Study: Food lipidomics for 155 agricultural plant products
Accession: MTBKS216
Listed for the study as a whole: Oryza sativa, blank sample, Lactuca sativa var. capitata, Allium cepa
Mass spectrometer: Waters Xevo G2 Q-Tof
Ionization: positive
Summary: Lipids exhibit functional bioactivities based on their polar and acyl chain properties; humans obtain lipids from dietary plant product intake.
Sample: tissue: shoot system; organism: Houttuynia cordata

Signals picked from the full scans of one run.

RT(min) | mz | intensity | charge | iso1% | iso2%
11.43 | 118.086 | 6.6e2 | - | - | -
11.43 | 1042.957 | 4.4e2 | 1 | 48 | -
11.43 | 338.348 | 4.3e2 | - | - | -
11.43 | 125.110 | 4.1e2 | - | - | -
11.43 | 1113.057 | 1.4e3 | 1 | 72 | -
11.43 | 170.128 | 1.0e3 | - | - | -
11.43 | 1196.134 | 8.6e2 | - | - | -
11.43 | 427.372 | 4.7e2 | - | - | -
11.43 | 450.358 | 4.4e2 | - | - | -
11.43 | 156.140 | 3.0e2 | - | - | -
11.44 | 279.158 | 6.2e2 | - | - | -
11.44 | 1043.000 | 3.1e2 | - | - | -
11.44 | 137.109 | 3.2e2 | - | - | -
11.45 | 1195.144 | 1.1e3 | - | - | -
11.45 | 890.884 | 5.1e2 | - | - | -
11.45 | 1283.997 | 3.2e2 | - | - | -
11.45 | 183.148 | 4.0e2 | - | - | -
11.45 | 1114.057 | 1.0e3 | - | - | -
11.45 | 1115.036 | 5.0e2 | - | - | -
11.45 | 142.122 | 3.1e2 | - | - | -
11.46 | 371.309 | 3.8e2 | - | - | -
11.46 | 1195.128 | 9.2e2 | - | - | -
11.47 | 361.314 | 1.6e3 | - | - | -
11.47 | 1275.071 | 4.5e2 | - | - | -
11.47 | 183.153 | 3.7e2 | - | - | -
11.47 | 1518.305 | 3.5e2 | - | - | -
11.48 | 209.081 | 3.5e2 | - | - | -
11.48 | 872.600 | 9.1e2 | - | - | -
11.48 | 207.164 | 4.9e2 | - | - | -
11.48 | 1197.133 | 4.4e2 | 1 | 50 | -
11.48 | 892.868 | 3.3e2 | - | - | -
11.49 | 1286.019 | 4.5e2 | - | - | -
11.49 | 155.121 | 3.0e2 | - | - | -
11.49 | 198.162 | 2.8e2 | - | - | -
11.49 | 890.896 | 8.9e2 | 1 | 58 | -
11.49 | 1195.093 | 4.6e2 | - | - | -
11.50 | 1196.126 | 1.0e3 | - | - | -
11.50 | 872.566 | 6.9e2 | - | - | -
11.50 | 392.287 | 5.6e2 | - | - | -
11.50 | 199.166 | 3.0e2 | - | - | -
11.50 | 872.581 | 1.1e3 | - | - | -
11.50 | 279.161 | 8.4e2 | 1 | 21 | -
11.50 | 427.384 | 8.0e2 | - | - | -
11.51 | 978.931 | 3.7e2 | - | - | -
11.51 | 338.343 | 3.0e2 | - | - | -
11.51 | 915.565 | 2.9e2 | - | - | -
11.51 | 597.525 | 7.3e2 | - | - | -
11.51 | 111.088 | 4.5e2 | - | - | -
11.51 | 1197.139 | 3.9e2 | - | - | -
11.51 | 362.314 | 3.5e2 | - | - | -
11.51 | 536.436 | 2.9e2 | - | - | -
11.51 | 850.788 | 2.7e2 | - | - | -
11.52 | 714.506 | 2.7e2 | - | - | -
11.52 | 1195.142 | 5.9e2 | - | - | -
11.52 | 183.150 | 4.4e2 | - | - | -
11.52 | 139.120 | 4.2e2 | - | - | -
11.53 | 871.575 | 1.8e3 | - | - | -
11.53 | 955.943 | 1.2e3 | - | - | -
11.53 | 1114.044 | 4.3e2 | - | - | -
11.53 | 598.541 | 3.9e2 | - | - | -
11.54 | 114.089 | 3.0e2 | - | - | -
11.54 | 375.322 | 2.8e2 | - | - | -
11.54 | 361.307 | 1.5e3 | - | - | -
11.54 | 954.927 | 1.0e3 | 1 | 92 | -
11.54 | 1286.012 | 5.8e2 | 1 | 40 | -
11.54 | 251.184 | 4.9e2 | - | - | -
11.54 | 155.116 | 3.8e2 | - | - | -
11.55 | 129.104 | 9.7e2 | - | - | -
11.55 | 125.107 | 6.8e2 | - | - | -
11.55 | 849.775 | 3.3e2 | - | - | -
11.55 | 219.172 | 5.1e2 | - | - | -
11.55 | 873.583 | 4.2e2 | - | - | -
11.55 | 955.889 | 3.3e2 | - | - | -
11.55 | 188.958 | 1.3e3 | - | - | -
11.55 | 1275.104 | 6.0e2 | - | - | -
11.55 | 890.912 | 4.1e2 | - | - | -
11.56 | 361.313 | 1.6e3 | - | - | -
11.56 | 389.339 | 9.1e2 | - | - | -
11.56 | 362.320 | 4.5e2 | - | - | -
11.57 | 1276.084 | 4.7e2 | 1 | 28 | -
11.57 | 1275.135 | 2.8e2 | - | - | -
11.57 | 235.166 | 2.7e2 | - | - | -
11.58 | 392.290 | 3.6e2 | - | - | -
11.58 | 130.050 | 2.7e2 | - | - | -
11.58 | 137.109 | 4.9e2 | - | - | -
11.58 | 1004.951 | 3.1e2 | - | - | -
11.58 | 155.110 | 2.9e2 | - | - | -
11.58 | 872.570 | 1.1e3 | - | - | -
11.58 | 338.344 | 3.4e2 | - | - | -
11.59 | 361.309 | 2.1e3 | 1 | 27 | -
11.59 | 207.164 | 3.2e2 | - | - | -
11.60 | 171.150 | 5.4e2 | - | - | -
11.60 | 128.108 | 4.3e2 | - | - | -
11.61 | 392.284 | 7.3e2 | - | - | -
11.61 | 1301.118 | 5.4e2 | - | - | -
11.61 | 338.337 | 4.2e2 | - | - | -
11.61 | 114.095 | 3.8e2 | - | - | -
11.62 | 170.129 | 1.5e3 | - | - | -
11.62 | 688.488 | 6.0e2 | - | - | -
11.63 | 1276.115 | 4.2e2 | - | - | -
11.63 | 118.087 | 3.2e2 | - | - | -
11.63 | 155.118 | 2.8e2 | - | - | -
11.64 | 207.156 | 3.9e2 | - | - | -
11.64 | 419.316 | 2.8e2 | - | - | -
11.64 | 871.592 | 1.3e3 | - | - | -
11.64 | 301.217 | 6.7e2 | - | - | -
11.64 | 114.092 | 5.4e2 | - | - | -
11.65 | 169.134 | 1.0e3 | - | - | -
11.65 | 237.184 | 3.6e2 | - | - | -
11.65 | 873.594 | 6.7e2 | - | - | -
11.65 | 195.127 | 2.8e2 | - | - | -
11.66 | 149.931 | 1.8e3 | - | - | -
11.66 | 279.159 | 4.9e2 | - | - | -
11.66 | 1104.058 | 3.4e2 | - | - | -
11.66 | 872.574 | 9.3e2 | - | - | -
11.67 | 1065.043 | 3.7e2 | - | - | -
11.67 | 362.311 | 3.3e2 | - | - | -
11.68 | 1090.058 | 6.1e2 | - | - | -
11.68 | 1301.129 | 3.1e2 | 1 | 93 | -
11.68 | 155.122 | 2.9e2 | - | - | -
11.68 | 207.163 | 2.8e2 | - | - | -
11.69 | 151.125 | 4.1e2 | - | - | -
11.69 | 183.151 | 5.7e2 | - | - | -
11.69 | 392.293 | 5.0e2 | - | - | -
11.69 | 129.099 | 6.5e2 | - | - | -
11.69 | 199.173 | 4.3e2 | - | - | -
11.69 | 943.937 | 2.7e2 | - | - | -
11.70 | 1063.043 | 2.0e3 | - | - | -
11.70 | 167.035 | 6.1e2 | - | - | -
11.70 | 301.221 | 5.9e2 | - | - | -
11.70 | 389.335 | 3.5e2 | - | - | -
11.71 | 391.284 | 2.0e3 | - | - | -
11.71 | 873.582 | 3.3e2 | - | - | -
11.71 | 156.142 | 2.8e2 | - | - | -
11.72 | 871.574 | 1.6e3 | - | - | -
11.72 | 427.387 | 6.7e2 | - | - | -
11.72 | 139.123 | 3.8e2 | - | - | -
11.72 | 1064.032 | 7.2e2 | - | - | -
11.72 | 1388.281 | 4.8e2 | - | - | -
11.72 | 207.157 | 4.5e2 | - | - | -
11.73 | 111.119 | 4.8e2 | - | - | -
11.73 | 190.961 | 7.3e2 | - | - | -
11.73 | 279.157 | 6.7e2 | - | - | -
11.73 | 217.106 | 3.3e2 | - | - | -
11.74 | 155.117 | 4.2e2 | - | - | -
11.74 | 362.320 | 4.1e2 | - | - | -
11.74 | 419.320 | 3.4e2 | - | - | -
11.74 | 1089.043 | 5.8e2 | - | - | -
11.74 | 167.032 | 4.4e2 | - | - | -
11.75 | 190.958 | 9.0e2 | - | - | -
11.75 | 128.107 | 5.5e2 | - | - | -
11.75 | 199.168 | 4.6e2 | - | - | -
11.75 | 1064.047 | 6.0e2 | - | - | -
11.75 | 237.182 | 4.9e2 | - | - | -
11.75 | 183.151 | 4.7e2 | - | - | -
11.76 | 171.151 | 7.5e2 | - | - | -
11.76 | 389.339 | 4.5e2 | - | - | -
11.77 | 871.567 | 1.6e3 | - | - | -
11.77 | 118.086 | 3.8e2 | - | - | -
11.77 | 183.155 | 3.1e2 | - | - | -
11.78 | 392.297 | 5.0e2 | - | - | -
11.78 | 1388.304 | 3.4e2 | - | - | -
11.78 | 129.107 | 5.7e2 | - | - | -
11.78 | 279.156 | 4.7e2 | - | - | -
11.79 | 139.123 | 4.2e2 | - | - | -
11.79 | 151.096 | 2.8e2 | - | - | -
11.79 | 1089.054 | 3.4e2 | - | - | -
11.79 | 199.171 | 3.0e2 | - | - | -
11.80 | 338.338 | 2.8e2 | - | - | -
11.80 | 155.118 | 3.3e2 | - | - | -
11.81 | 111.085 | 6.9e2 | - | - | -
11.81 | 427.361 | 4.6e2 | - | - | -
11.81 | 389.343 | 3.6e2 | - | - | -
11.81 | 450.352 | 2.8e2 | - | - | -
11.81 | 1387.256 | 2.7e2 | - | - | -
11.81 | 361.309 | 7.7e2 | 1 | 37 | -
11.81 | 1072.017 | 4.6e2 | - | - | -
11.81 | 209.086 | 3.1e2 | - | - | -
11.81 | 1449.386 | 3.1e2 | 1 | 87 | -
11.82 | 392.283 | 6.6e2 | - | - | -
11.82 | 114.089 | 6.3e2 | - | - | -
11.82 | 207.154 | 2.7e2 | - | - | -
11.82 | 170.130 | 1.2e3 | - | - | -
11.82 | 149.025 | 1.0e3 | - | - | -
11.83 | 427.379 | 8.6e2 | - | - | -
11.83 | 183.155 | 3.8e2 | - | - | -
11.84 | 183.146 | 6.0e2 | - | - | -
11.84 | 873.573 | 3.2e2 | - | - | -
11.84 | 219.177 | 3.0e2 | - | - | -
11.85 | 872.568 | 7.4e2 | 1 | 75 | -
11.85 | 137.106 | 4.0e2 | - | - | -
11.85 | 198.160 | 3.0e2 | - | - | -
11.85 | 1387.285 | 2.9e2 | - | - | -
11.85 | 969.959 | 2.7e2 | - | - | -
11.85 | 171.152 | 3.9e2 | - | - | -
11.86 | 149.932 | 8.4e2 | - | - | -
11.86 | 183.150 | 4.7e2 | - | - | -
11.86 | 1071.012 | 4.5e2 | - | - | -
11.86 | 992.954 | 4.0e2 | - | - | -
11.86 | 167.036 | 3.9e2 | - | - | -
